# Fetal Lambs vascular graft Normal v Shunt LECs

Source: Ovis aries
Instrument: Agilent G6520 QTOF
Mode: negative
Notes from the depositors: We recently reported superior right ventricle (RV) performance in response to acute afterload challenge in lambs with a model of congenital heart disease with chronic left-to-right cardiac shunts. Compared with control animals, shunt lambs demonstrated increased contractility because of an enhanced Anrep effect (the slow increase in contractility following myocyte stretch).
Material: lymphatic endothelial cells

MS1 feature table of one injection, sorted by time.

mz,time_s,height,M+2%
364.905,667,1.5e3,-
410.827,667,1.2e3,-
412.837,667,1.0e3,-
112.985,668,2.2e3,-
396.845,668,1.3e3,-
808.748,668,1.2e3,-
468.863,668,1.2e3,-
254.962,668,1.1e3,-
184.955,669,1.3e3,-
396.969,669,1.3e3,-
422.841,669,9.4e2,-
254.901,670,1.5e3,-
382.960,670,1.2e3,-
264.932,670,8.9e2,-
223.030,671,2.1e3,-
420.926,671,1.2e3,-
115.075,671,9.8e2,-
410.987,671,9.5e2,-
300.959,672,1.7e3,-
330.994,672,1.4e3,-
345.007,672,1.2e3,-
233.042,672,1.0e3,-
486.849,672,9.5e2,-
914.718,672,8.9e2,-
540.819,673,2.0e3,-
222.931,673,1.3e3,-
430.883,673,1.1e3,-
305.020,674,1.4e3,-
354.958,674,1.4e3,-
258.944,675,1.5e3,-
300.968,675,1.5e3,-
340.955,675,1.2e3,-
352.866,675,1.1e3,-
482.865,676,1.0e3,-
534.811,677,1.1e3,-
482.874,677,1.1e3,-
333.877,677,1.1e3,-
402.791,677,1.0e3,-
436.958,677,9.0e2,-
324.917,678,1.9e3,-
367.881,678,1.6e3,-
416.878,678,1.2e3,-
444.900,678,1.0e3,-
223.034,679,2.0e3,-
432.885,679,1.0e3,-
496.841,679,9.4e2,-
392.893,680,1.3e3,-
596.820,680,1.2e3,-
424.871,680,1.1e3,-
414.816,680,1.1e3,-
402.880,681,2.0e3,-
930.686,681,2.0e3,-
410.833,681,1.3e3,-
328.889,681,9.3e2,-
347.883,682,2.0e3,-
184.956,682,1.1e3,-
420.933,682,1.0e3,-
338.934,683,2.2e3,-
376.905,683,1.7e3,-
134.978,684,1.0e3,-
333.881,685,1.0e3,-
345.012,685,1.0e3,-
512.833,685,9.9e2,-
112.986,686,1.9e3,-
456.835,686,1.8e3,-
352.942,686,1.4e3,-
430.877,686,1.3e3,-
194.940,686,1.2e3,-
470.869,686,1.1e3,-
484.863,686,9.3e2,-
718.760,687,1.3e3,-
252.905,687,1.3e3,-
187.009,688,1.3e3,-
394.849,688,1.3e3,-
199.170,688,1.2e3,-
262.933,688,1.2e3,-
416.878,688,1.1e3,-
401.867,688,9.3e2,-
434.856,689,2.3e3,-
94.980,689,1.2e3,-
368.966,689,1.1e3,-
322.887,689,9.4e2,-
246.900,689,8.8e2,-
165.039,690,1.9e3,-
189.946,690,9.6e2,-
218.954,691,2.1e3,-
184.952,691,1.4e3,-
199.171,691,1.1e3,-
99.006,691,9.0e2,-
218.950,692,1.8e3,-
233.040,692,1.0e3,-
450.830,692,9.5e2,-
408.843,693,1.3e3,-
252.908,693,1.2e3,-
180.860,693,1.1e3,-
244.963,694,1.7e3,-
262.928,694,1.4e3,-
354.960,694,1.2e3,-
134.981,694,1.1e3,-
406.910,694,1.0e3,-
